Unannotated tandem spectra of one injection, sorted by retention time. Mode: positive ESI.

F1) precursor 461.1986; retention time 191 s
# TOP
461.2001
# MID
459.1823
# LOW
120.0788 271.1157

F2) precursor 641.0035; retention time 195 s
# TOP
602.0229
# MID
86.0975 102.0571 110.0722 129.1006 185.1668 518.0051 582.0090 603.0253 641.0123

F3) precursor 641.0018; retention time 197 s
# TOP
602.0216
# MID
185.1636 455.9863 518.0025 540.0004 582.0163 603.0255 622.0216 638.2755 641.0019

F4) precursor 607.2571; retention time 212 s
# TOP
607.2579
# LOW
120.0813

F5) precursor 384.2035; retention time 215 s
# TOP
384.2035
# MID
123.1199 133.0850 177.1134 202.1076 313.2012 331.2138 381.6981

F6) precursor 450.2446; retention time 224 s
# TOP
450.2458
# HIGH
447.2344
# MID
89.0620 133.0861 177.1106 251.0829 447.7358 448.2310
# LOW
155.0708 331.2144

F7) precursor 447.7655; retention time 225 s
# TOP
89.0623 133.0847 144.0757 177.1122 207.0546
# HIGH
262.1234 277.0982

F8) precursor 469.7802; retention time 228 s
# TOP
89.0627
# HIGH
102.0912 123.1150 133.0818 177.1116 220.0787 238.0867 323.1101

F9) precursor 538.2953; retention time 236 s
# TOP
538.2978
# MID
133.0864 166.0867 177.1104 202.1079 535.2364 535.2957 535.7911

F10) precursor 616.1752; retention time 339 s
# TOP
616.1774
# MID
557.1649 558.1663 614.1829
# LOW
455.9878 475.9982 540.0036 555.1686 558.0134 559.1706

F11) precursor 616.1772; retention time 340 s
# TOP
616.1779
# HIGH
557.1641
# MID
558.1670 614.1820
# LOW
498.1503 540.0030 543.1448 555.1684 556.1731 559.1700

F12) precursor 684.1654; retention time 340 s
# TOP
656.1697
# HIGH
521.1382 594.1707 657.1727
# MID
522.1399 539.1472 579.1453 595.1656 612.1843 658.1821

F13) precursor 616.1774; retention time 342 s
# TOP
616.1775
# HIGH
557.1639
# MID
558.1666 614.1822
# LOW
498.1497 543.1495 555.1685 556.1714 559.1702

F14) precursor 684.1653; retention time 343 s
# TOP
656.1699
# HIGH
521.1407 594.1696 657.1721
# MID
437.1925 522.1440 595.1719 612.1773 638.1649 654.1734

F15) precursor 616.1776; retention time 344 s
# TOP
616.1776
# HIGH
557.1641
# MID
558.1668 614.1829
# LOW
498.1499 543.1488 555.1684 556.1707 559.1688

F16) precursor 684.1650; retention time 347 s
# TOP
521.1394 594.1697 656.1689
# HIGH
657.1729
# MID
522.1428 579.1451 595.1740 612.1813 638.1562 658.1774

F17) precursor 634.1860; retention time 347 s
# TOP
616.1776
# HIGH
617.1781 632.1738
# MID
557.1612 558.1646 614.1810 618.1815 634.1876
# LOW
437.1948 615.1808

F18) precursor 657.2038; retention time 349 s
# TOP
616.1776
# HIGH
617.1804
# MID
557.1638 614.1818 618.1826
# LOW
558.1667 615.1828 634.1885

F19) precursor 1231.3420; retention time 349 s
# TOP
615.1691
# HIGH
616.1728 1231.3447
# MID
571.1793 572.1832 613.1746 617.1795 1229.3481
# LOW
614.1792 618.1840

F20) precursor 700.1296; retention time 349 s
# TOP
672.1349 690.1439
# HIGH
673.1354 691.1472
# MID
437.2007 616.1768 654.1312 663.6314 688.1502 692.1499

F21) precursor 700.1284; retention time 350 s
# TOP
672.1357 690.1451
# HIGH
673.1357 691.1503
# MID
184.0734 437.1952 660.1639 663.1241 674.1450 692.1456

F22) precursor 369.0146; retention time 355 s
# TOP
337.0731
# HIGH
97.9689
# MID
115.9784 133.9870 316.0615 346.0753 348.0795

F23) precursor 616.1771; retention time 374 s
# TOP
616.1774
# HIGH
557.1637
# MID
558.1664 614.1816
# LOW
477.9878 498.1451 540.0069 555.1672 559.1698 572.1486

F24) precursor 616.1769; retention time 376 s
# TOP
616.1772
# HIGH
557.1642
# MID
558.1666 614.1801
# LOW
498.1485 540.0067 555.1669 558.0203 559.1697 572.1516

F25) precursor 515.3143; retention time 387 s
# TOP
459.2475
# HIGH
104.1071 313.2752
# MID
146.9812 314.2759 460.2484
# LOW
86.0985 184.0707 313.2236 415.2215

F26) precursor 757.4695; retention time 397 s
# TOP
757.4717
# HIGH
184.0722
# LOW
125.0001 185.0767 577.5202

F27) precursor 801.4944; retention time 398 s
# TOP
801.4986
# MID
184.0728
# LOW
622.0270

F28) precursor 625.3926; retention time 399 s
# TOP
622.0289
# HIGH
623.0319
# MID
540.0053 625.3931
# LOW
393.9697 455.9863 475.9935 477.9893 541.0074 558.0167

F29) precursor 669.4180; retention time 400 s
# TOP
669.4194
# MID
184.0739
# LOW
283.2623 622.0331 666.4537

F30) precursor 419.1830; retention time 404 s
# TOP
419.1826
# MID
146.9805 285.1099 321.1393
# LOW
184.0710 221.0541 287.1133 331.2142 343.1941 359.1877

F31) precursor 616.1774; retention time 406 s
# TOP
616.1760
# HIGH
557.1652
# MID
477.9836 540.0017 558.0200 558.1663 614.1805
# LOW
393.9657 475.9964 555.1725

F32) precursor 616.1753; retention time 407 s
# TOP
616.1766
# HIGH
557.1647
# MID
393.9730 540.0073 558.0173 558.1640 614.1821
# LOW
433.2874 477.9865 557.2838

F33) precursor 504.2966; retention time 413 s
# TOP
283.2626
# MID
102.0934 284.2650 504.2988
# LOW
146.9707 206.0675 285.2682 341.3037 380.3142 381.3159

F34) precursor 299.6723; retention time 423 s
# TOP
184.0730
# HIGH
104.1077 112.9914 216.9782
# MID
124.9983 136.9332 180.9580 190.9599 198.9674 228.9760

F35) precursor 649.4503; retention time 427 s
# TOP
649.4510
# MID
184.0730
# LOW
603.1727 618.1622 629.1845 633.1826 634.1816 646.3997 647.1964 647.7028

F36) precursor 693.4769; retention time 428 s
# TOP
693.4791
# HIGH
184.0724
# LOW
184.0404 185.0757 288.9222

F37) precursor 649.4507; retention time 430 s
# TOP
649.4531
# HIGH
184.0730
# MID
616.1694 633.1845 647.1945 647.7018
# LOW
125.0009 590.1559

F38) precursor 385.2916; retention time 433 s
# TOP
385.2920
# HIGH
283.2624
# MID
284.2672 324.3240

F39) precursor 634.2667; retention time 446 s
# TOP
311.2947
# HIGH
510.2831 634.2656
# MID
142.9366 204.0288 312.2994 368.3525 511.2892
# LOW
184.0744 313.3005

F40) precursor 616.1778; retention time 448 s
# TOP
616.1772
# HIGH
540.0034 540.2919
# MID
311.2934 312.2962 398.3600 438.3567 533.3336 557.1697 558.1674

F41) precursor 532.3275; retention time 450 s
# TOP
311.2939
# HIGH
532.3283
# MID
102.0919 312.2970 408.3438
# LOW
142.0842 146.9722 222.0366 313.2986 409.3494

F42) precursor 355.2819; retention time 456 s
# TOP
355.2805
# MID
184.0711 264.2691
# LOW
86.0966 98.9843 125.0031 185.0767 220.9329 265.2740 335.1872

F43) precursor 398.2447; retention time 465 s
# TOP
311.2937
# HIGH
398.2445
# MID
133.9716 312.2978 331.2181 337.2020 339.2173

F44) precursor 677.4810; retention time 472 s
# TOP
677.4810
# HIGH
184.0725
# LOW
185.0791 371.2554

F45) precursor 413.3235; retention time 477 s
# TOP
413.3242
# HIGH
311.2935
# MID
312.2970
# LOW
86.0989 184.0721 198.9672 216.9757 337.2034 362.2531 371.2645

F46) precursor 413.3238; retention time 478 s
# TOP
413.3234
# HIGH
311.2947
# MID
312.2963
# LOW
104.1054 184.0724 264.2671 337.2061 338.2136 371.2697

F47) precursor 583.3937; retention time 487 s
# TOP
583.3947
# MID
558.0157
# LOW
184.0732

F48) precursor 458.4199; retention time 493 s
# TOP
339.3266
# MID
340.3298 458.4231
# LOW
325.3143 456.4055

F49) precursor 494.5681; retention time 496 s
# TOP
494.5672
# LOW
184.0753 220.9315

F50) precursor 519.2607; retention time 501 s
# TOP
519.2617
# MID
371.2671 516.3928 517.4013
# LOW
240.0339

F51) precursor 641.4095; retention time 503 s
# TOP
641.4072
# MID
639.3928
# LOW
283.2636 639.2957

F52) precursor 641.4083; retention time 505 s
# TOP
641.4081
# MID
639.3920
# LOW
283.2623 311.2927 371.2740 380.7677 557.3521 638.4618

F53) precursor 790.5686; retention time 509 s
# TOP
184.0727
# MID
146.9813 185.0748 603.5347 604.5386 605.5485 731.4996 732.5015 790.5717
# LOW
733.5128

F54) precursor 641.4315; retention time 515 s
# TOP
641.4297
# MID
283.2607 639.3896
# LOW
184.0757 284.2697 311.2888

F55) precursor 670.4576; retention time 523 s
# TOP
670.4562
# MID
311.2598
# LOW
284.2651 667.4280 668.4184

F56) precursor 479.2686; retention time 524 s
# TOP
479.2691

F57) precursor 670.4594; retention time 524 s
# TOP
670.4568
# LOW
311.2614 311.2933 667.4162

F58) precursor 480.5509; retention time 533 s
# TOP
480.5528

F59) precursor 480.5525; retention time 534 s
# TOP
480.5505
# MID
184.0711

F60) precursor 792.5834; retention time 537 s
# TOP
146.9813 184.0721 733.5154 792.5871
# HIGH
651.5358 652.5391 731.4976 734.5181
# MID
587.5400 790.5715

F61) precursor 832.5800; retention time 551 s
# TOP
146.9815 184.0726 647.5013 649.5175 773.5100 830.5683 832.5827
# HIGH
648.5049 650.5214 771.4966

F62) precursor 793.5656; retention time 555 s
# TOP
184.0726
# HIGH
146.9814 651.5337 733.5126
# MID
605.5516 606.5529 652.5372 653.5503 734.5208 782.5673

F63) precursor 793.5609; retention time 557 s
# TOP
184.0725
# HIGH
146.9814 651.5359 733.5162
# MID
86.0978 605.5514 606.5543 652.5381 653.5483 734.5192

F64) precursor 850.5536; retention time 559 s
# TOP
782.5706
# HIGH
146.9813 723.4947 783.5715
# MID
184.0725 577.5179 599.5039 600.4995 724.4942 784.5771

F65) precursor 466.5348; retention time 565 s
# TOP
466.5363
# LOW
465.2302

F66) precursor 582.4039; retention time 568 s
# TOP
582.4050
# LOW
558.0215

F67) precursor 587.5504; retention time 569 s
# TOP
587.5507
# LOW
558.0178

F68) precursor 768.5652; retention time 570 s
# TOP
184.0728
# HIGH
146.9817 627.5367 628.5407 707.4965
# MID
341.3044 708.5021 709.5153 710.5170 766.5718

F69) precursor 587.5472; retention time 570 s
# TOP
587.5483
# LOW
558.0126

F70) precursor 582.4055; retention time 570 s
# TOP
582.4045
# MID
558.0152

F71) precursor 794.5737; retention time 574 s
# TOP
184.0732
# HIGH
146.9812 164.0085 650.5213 733.5151 792.5903
# MID
651.5314 734.5189 780.5545 791.5352

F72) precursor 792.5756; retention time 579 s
# TOP
184.0729
# HIGH
146.9809 164.0083 605.5477 649.5189 650.5209 747.4967 790.5377
# MID
120.9658 733.5155

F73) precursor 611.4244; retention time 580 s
# TOP
611.4251
# LOW
184.0713 281.2910 283.2598 310.3196 608.4667

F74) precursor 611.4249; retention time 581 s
# TOP
611.4271
# LOW
283.2578

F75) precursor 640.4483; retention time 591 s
# TOP
640.4468
# LOW
283.2621 638.7563

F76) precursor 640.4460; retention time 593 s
# TOP
640.4479
# LOW
255.2304 283.2612 638.7602

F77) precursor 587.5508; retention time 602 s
# TOP
587.5503
# MID
585.7269
# LOW
216.9217 558.0119 585.3958

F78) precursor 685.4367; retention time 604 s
# TOP
685.4366
# MID
682.7851 683.1324 683.4526 683.7989
# LOW
158.9649 184.0746

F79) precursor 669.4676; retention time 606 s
# TOP
669.4680
# MID
226.9490
# LOW
158.9636 265.9629 622.0239

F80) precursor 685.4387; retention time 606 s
# TOP
685.4366
# HIGH
682.7915 683.1277
# MID
226.9506 683.4668

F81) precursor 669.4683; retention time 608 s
# TOP
669.4680
# MID
226.9516
# LOW
158.9646 283.2677

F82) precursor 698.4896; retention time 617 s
# TOP
698.4891
# MID
226.9515
# LOW
158.9645 173.1578

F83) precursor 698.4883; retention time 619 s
# TOP
698.4887
# MID
226.9504
# LOW
90.9773 158.9650 695.4792

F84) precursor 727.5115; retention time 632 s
# TOP
727.5072
# MID
226.9482 648.5616 685.4332
# LOW
216.9189 265.9629 725.5237

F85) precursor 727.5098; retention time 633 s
# TOP
727.5092
# MID
216.9228 226.9493
# LOW
129.9863 265.9622 648.5579 685.4266

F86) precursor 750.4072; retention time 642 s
# TOP
709.3820
# HIGH
710.3841 711.3804
# MID
712.3829
# LOW
226.9523 265.9622 361.2736 709.2542 713.3949 750.4008

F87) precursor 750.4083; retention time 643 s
# TOP
709.3812
# HIGH
710.3832 711.3812
# MID
712.3835
# LOW
226.9510 361.2732 693.3543 710.2878 713.3836 750.4140

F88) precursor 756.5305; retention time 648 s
# TOP
712.3836
# HIGH
184.0728 713.3870 756.5333
# MID
216.9218 226.9508 711.3811 714.3975
# LOW
146.9815 158.9644

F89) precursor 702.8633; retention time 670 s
# TOP
226.9511
# MID
90.9767 158.9629 265.9657 294.9387 362.9231 430.9136
# LOW
129.9881 339.2860 699.5110

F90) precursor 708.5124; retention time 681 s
# TOP
495.2670 551.3297 607.3904 663.4547
# HIGH
552.3315 608.3976 664.4597
# MID
226.9515 265.9611 496.2664

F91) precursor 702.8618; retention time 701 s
# TOP
226.9505
# HIGH
158.9634
# MID
90.9779 294.9406 362.9237 430.9142
# LOW
129.9865 227.9557 265.9606 339.2917

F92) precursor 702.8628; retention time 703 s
# TOP
226.9507
# MID
90.9778 158.9646 265.9632 294.9363 362.9256 430.9163
# LOW
129.9887 227.9534 339.2920

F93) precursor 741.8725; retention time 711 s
# TOP
226.9521 265.9616
# MID
129.9874 158.9628 184.0725 197.9724 200.9540 362.9304 401.9371 603.5425

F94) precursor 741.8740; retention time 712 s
# TOP
226.9502 265.9620
# MID
129.9872 158.9642 197.9756 362.9223 401.9359 599.5015 600.5112 603.5355

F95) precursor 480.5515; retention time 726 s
# TOP
480.5497
# MID
216.9205

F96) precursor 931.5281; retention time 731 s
# TOP
286.9893 931.5316
# HIGH
226.9506
# MID
158.9620 305.0002 430.9144 456.8379 524.8270 793.4906 929.5143

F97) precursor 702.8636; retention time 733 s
# TOP
226.9507
# MID
90.9782 158.9641 294.9403 362.9261 430.9140
# LOW
184.0723 227.9544 339.2907 498.8984

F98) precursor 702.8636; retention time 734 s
# TOP
226.9509
# MID
90.9789 158.9639 184.0721 227.9534 288.9184 296.8637 339.2903 340.2918 362.9236

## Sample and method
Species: Mus musculus
Instrument: impact
Preparation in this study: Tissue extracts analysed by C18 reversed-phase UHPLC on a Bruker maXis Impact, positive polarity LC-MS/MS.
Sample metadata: treatment: Candida colonization; method: C18 RP-UHPLC positive maXis Impact; material: cervix
Tags: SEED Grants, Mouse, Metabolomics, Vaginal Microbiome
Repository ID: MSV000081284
